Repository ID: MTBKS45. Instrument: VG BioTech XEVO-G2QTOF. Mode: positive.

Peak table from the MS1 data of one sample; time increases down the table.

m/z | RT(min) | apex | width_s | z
184.984 | 6.86 | 4.1e2 | 1 | -
171.992 | 6.87 | 3.2e2 | 1 | -
111.520 | 6.87 | 3.4e2 | 1 | -
154.989 | 6.87 | 4.8e2 | 1 | -
158.003 | 6.87 | 4.2e2 | 3 | -
199.988 | 6.87 | 5.3e2 | 3 | -
110.520 | 6.88 | 3.1e2 | 2 | -
159.964 | 6.88 | 2.9e2 | 1 | -
171.992 | 6.88 | 4.3e2 | 1 | -
184.987 | 6.89 | 3.8e2 | 1 | -
186.983 | 6.90 | 3.2e2 | 1 | -
137.990 | 6.90 | 2.8e2 | 2 | -
184.983 | 6.91 | 3.4e2 | 1 | -
171.991 | 6.91 | 3.1e2 | 1 | -
113.017 | 6.91 | 2.8e2 | 4 | -
199.989 | 6.92 | 3.1e2 | 1 | -
110.518 | 6.92 | 2.8e2 | 1 | -
184.986 | 6.93 | 4.2e2 | 4 | -
159.968 | 6.93 | 2.8e2 | 1 | -
182.987 | 6.93 | 4.7e2 | 1 | -
130.010 | 6.94 | 2.8e2 | 1 | -
158.005 | 6.94 | 3.7e2 | 2 | -
176.972 | 6.95 | 2.9e2 | 2 | -
111.520 | 6.95 | 3.7e2 | 1 | -
141.958 | 6.96 | 4.7e2 | 3 | -
169.978 | 6.96 | 4.0e2 | 4 | -
158.003 | 6.96 | 4.3e2 | 1 | -
182.982 | 6.96 | 3.5e2 | 1 | -
171.153 | 6.97 | 3.7e2 | 1 | -
110.521 | 6.97 | 4.0e2 | 1 | -
158.002 | 7.00 | 4.0e2 | 1 | -
154.989 | 7.01 | 4.0e2 | 1 | -
199.988 | 7.02 | 4.0e2 | 2 | -
130.966 | 7.02 | 6.6e2 | 2 | -
182.985 | 7.02 | 5.2e2 | 1 | -
228.196 | 7.02 | 4.4e2 | 2 | -
111.521 | 7.03 | 4.8e2 | 1 | -
128.951 | 7.03 | 4.9e2 | 3 | -
171.994 | 7.03 | 3.8e2 | 1 | -
169.981 | 7.03 | 2.9e2 | 1 | -
113.964 | 7.03 | 3.2e2 | 3 | -
128.954 | 7.04 | 3.8e2 | 0 | -
228.197 | 7.04 | 6.5e2 | 4 | -
171.993 | 7.05 | 4.9e2 | 1 | -
199.990 | 7.05 | 4.4e2 | 1 | -
137.988 | 7.06 | 2.9e2 | 1 | -
110.521 | 7.06 | 3.2e2 | 1 | -
159.968 | 7.06 | 2.9e2 | 1 | -
184.987 | 7.06 | 4.4e2 | 1 | -
199.987 | 7.07 | 3.2e2 | 1 | -
182.987 | 7.07 | 6.0e2 | 3 | -
169.978 | 7.07 | 4.0e2 | 4 | -
158.004 | 7.07 | 3.9e2 | 3 | -
113.963 | 7.08 | 4.3e2 | 1 | -
141.960 | 7.08 | 6.0e2 | 3 | -
154.989 | 7.08 | 4.5e2 | 1 | -
211.168 | 7.08 | 2.9e2 | 1 | -
110.520 | 7.09 | 4.0e2 | 1 | -
184.986 | 7.09 | 4.8e2 | 2 | -
199.991 | 7.09 | 3.6e2 | 1 | -
158.000 | 7.10 | 3.5e2 | 1 | -
113.016 | 7.10 | 3.0e2 | 1 | -
171.997 | 7.10 | 3.2e2 | 1 | -
154.993 | 7.10 | 3.0e2 | 1 | -
112.519 | 7.10 | 2.9e2 | 1 | -
199.988 | 7.11 | 3.5e2 | 1 | -
171.993 | 7.11 | 3.3e2 | 2 | -
228.199 | 7.12 | 6.2e2 | 1 | -
176.976 | 7.13 | 3.0e2 | 1 | -
139.988 | 7.13 | 3.6e2 | 1 | -
154.990 | 7.13 | 4.8e2 | 5 | -
184.986 | 7.14 | 5.3e2 | 1 | -
171.991 | 7.14 | 4.2e2 | 3 | -
228.198 | 7.15 | 3.1e2 | 2 | -
111.521 | 7.15 | 4.7e2 | 2 | -
158.003 | 7.17 | 3.0e2 | 3 | -
182.985 | 7.17 | 6.2e2 | 4 | -
182.988 | 7.18 | 4.6e2 | 1 | -
199.989 | 7.18 | 4.3e2 | 3 | -
181.123 | 7.18 | 3.4e2 | 3 | -
184.987 | 7.19 | 4.1e2 | 1 | -
137.987 | 7.20 | 3.5e2 | 1 | -
184.984 | 7.20 | 3.6e2 | 1 | -
158.155 | 7.21 | 4.1e2 | 1 | -
171.992 | 7.21 | 3.7e2 | 3 | 1
199.993 | 7.21 | 3.6e2 | 1 | -
110.521 | 7.21 | 2.8e2 | 1 | -
158.003 | 7.22 | 4.1e2 | 2 | -
141.959 | 7.23 | 6.3e2 | 3 | 1
184.988 | 7.23 | 4.6e2 | 2 | -
169.982 | 7.23 | 3.2e2 | 1 | -
171.149 | 7.23 | 4.2e2 | 1 | -
199.988 | 7.24 | 4.6e2 | 5 | -
159.963 | 7.24 | 3.4e2 | 1 | -
156.971 | 7.25 | 2.8e2 | 1 | -
156.965 | 7.25 | 2.9e2 | 2 | -
171.999 | 7.25 | 2.8e2 | 1 | -
111.521 | 7.25 | 4.2e2 | 2 | -
158.004 | 7.26 | 3.7e2 | 2 | -
159.967 | 7.26 | 3.6e2 | 1 | -
113.018 | 7.26 | 2.7e2 | 1 | -
184.986 | 7.27 | 5.6e2 | 1 | -
141.962 | 7.28 | 4.9e2 | 1 | -
113.965 | 7.28 | 3.3e2 | 5 | -
171.996 | 7.30 | 2.8e2 | 1 | -
182.984 | 7.31 | 6.0e2 | 3 | -
154.989 | 7.31 | 3.6e2 | 3 | -
184.985 | 7.31 | 4.4e2 | 3 | 1
130.007 | 7.32 | 3.4e2 | 1 | -
111.520 | 7.32 | 2.8e2 | 1 | -
158.028 | 7.32 | 6.8e2 | 2 | -
140.999 | 7.32 | 5.6e2 | 4 | -
110.522 | 7.32 | 2.8e2 | 3 | -
139.988 | 7.33 | 4.2e2 | 3 | -
110.519 | 7.34 | 2.7e2 | 1 | -
137.988 | 7.35 | 2.9e2 | 1 | -
199.986 | 7.35 | 3.1e2 | 1 | -
184.988 | 7.36 | 4.8e2 | 1 | -
111.524 | 7.36 | 3.2e2 | 1 | -
113.016 | 7.36 | 3.0e2 | 2 | -
154.990 | 7.36 | 4.1e2 | 3 | -
214.087 | 7.36 | 5.9e2 | 1 | -
199.990 | 7.37 | 4.2e2 | 6 | -
279.092 | 7.37 | 2.8e2 | 1 | -
141.958 | 7.38 | 5.3e2 | 4 | -
154.994 | 7.38 | 2.9e2 | 1 | -
110.520 | 7.38 | 2.8e2 | 1 | -
199.985 | 7.39 | 3.3e2 | 1 | -
113.964 | 7.39 | 3.1e2 | 3 | -
249.206 | 7.39 | 3.1e2 | 1 | -
184.985 | 7.39 | 4.3e2 | 5 | -
171.993 | 7.39 | 3.7e2 | 1 | -
214.090 | 7.39 | 3.5e2 | 1 | -
182.986 | 7.40 | 5.7e2 | 9 | -
169.978 | 7.40 | 4.3e2 | 4 | -
158.002 | 7.40 | 3.3e2 | 3 | 1
111.521 | 7.40 | 3.6e2 | 2 | -
112.519 | 7.41 | 3.2e2 | 1 | -
128.951 | 7.41 | 4.2e2 | 10 | -
288.292 | 7.43 | 5.7e2 | 1 | -
154.992 | 7.46 | 3.5e2 | 1 | -
169.977 | 7.47 | 3.9e2 | 1 | -
110.520 | 7.47 | 2.8e2 | 1 | -
130.008 | 7.47 | 2.8e2 | 3 | -
171.993 | 7.47 | 3.5e2 | 3 | -
159.964 | 7.47 | 3.0e2 | 2 | -
111.520 | 7.48 | 4.3e2 | 1 | -
184.986 | 7.49 | 5.1e2 | 7 | -
113.017 | 7.49 | 3.7e2 | 1 | -
137.987 | 7.50 | 3.5e2 | 2 | -
223.990 | 7.50 | 2.8e2 | 2 | -
184.983 | 7.51 | 3.7e2 | 1 | -
110.520 | 7.51 | 3.5e2 | 1 | -
113.965 | 7.51 | 2.9e2 | 2 | -
182.985 | 7.53 | 5.2e2 | 5 | -
141.959 | 7.53 | 4.8e2 | 3 | -
158.002 | 7.53 | 4.2e2 | 1 | -
199.986 | 7.53 | 4.0e2 | 0 | -
169.980 | 7.54 | 2.9e2 | 1 | -
112.520 | 7.54 | 2.9e2 | 1 | -
111.521 | 7.55 | 4.3e2 | 3 | -
111.519 | 7.55 | 3.2e2 | 3 | -
169.977 | 7.56 | 5.4e2 | 1 | -
137.987 | 7.56 | 3.3e2 | 2 | -
199.988 | 7.56 | 4.1e2 | 2 | -
113.963 | 7.56 | 3.8e2 | 2 | -
159.965 | 7.57 | 2.9e2 | 1 | -
112.521 | 7.58 | 3.1e2 | 1 | -
110.520 | 7.58 | 3.8e2 | 1 | -
171.991 | 7.58 | 3.8e2 | 1 | -
110.521 | 7.59 | 3.5e2 | 2 | -
154.990 | 7.59 | 4.4e2 | 5 | -
128.951 | 7.60 | 4.1e2 | 4 | -
171.994 | 7.60 | 3.5e2 | 1 | -
169.978 | 7.60 | 4.5e2 | 1 | -
111.521 | 7.60 | 4.3e2 | 1 | -
186.979 | 7.60 | 2.8e2 | 1 | -
139.987 | 7.61 | 3.2e2 | 2 | -
109.022 | 7.61 | 3.0e2 | 1 | -
141.960 | 7.62 | 3.9e2 | 1 | -
186.982 | 7.62 | 2.8e2 | 1 | -
141.958 | 7.63 | 5.7e2 | 7 | -
184.985 | 7.63 | 5.6e2 | 2 | -
182.985 | 7.63 | 5.6e2 | 1 | -
169.978 | 7.63 | 3.1e2 | 1 | -
128.954 | 7.63 | 3.0e2 | 1 | -
228.270 | 7.64 | 2.8e2 | 1 | -
199.987 | 7.64 | 4.1e2 | 2 | -
171.993 | 7.64 | 3.4e2 | 3 | -
141.961 | 7.65 | 3.4e2 | 1 | -
110.521 | 7.65 | 3.6e2 | 1 | -
228.266 | 7.66 | 3.0e2 | 1 | -
158.003 | 7.66 | 4.4e2 | 3 | -
137.989 | 7.66 | 3.8e2 | 2 | -
156.964 | 7.66 | 2.8e2 | 3 | -
113.963 | 7.67 | 3.2e2 | 1 | -
169.979 | 7.67 | 3.1e2 | 3 | -
228.269 | 7.67 | 3.8e2 | 1 | -
139.986 | 7.68 | 3.6e2 | 2 | -
171.991 | 7.68 | 2.9e2 | 1 | -
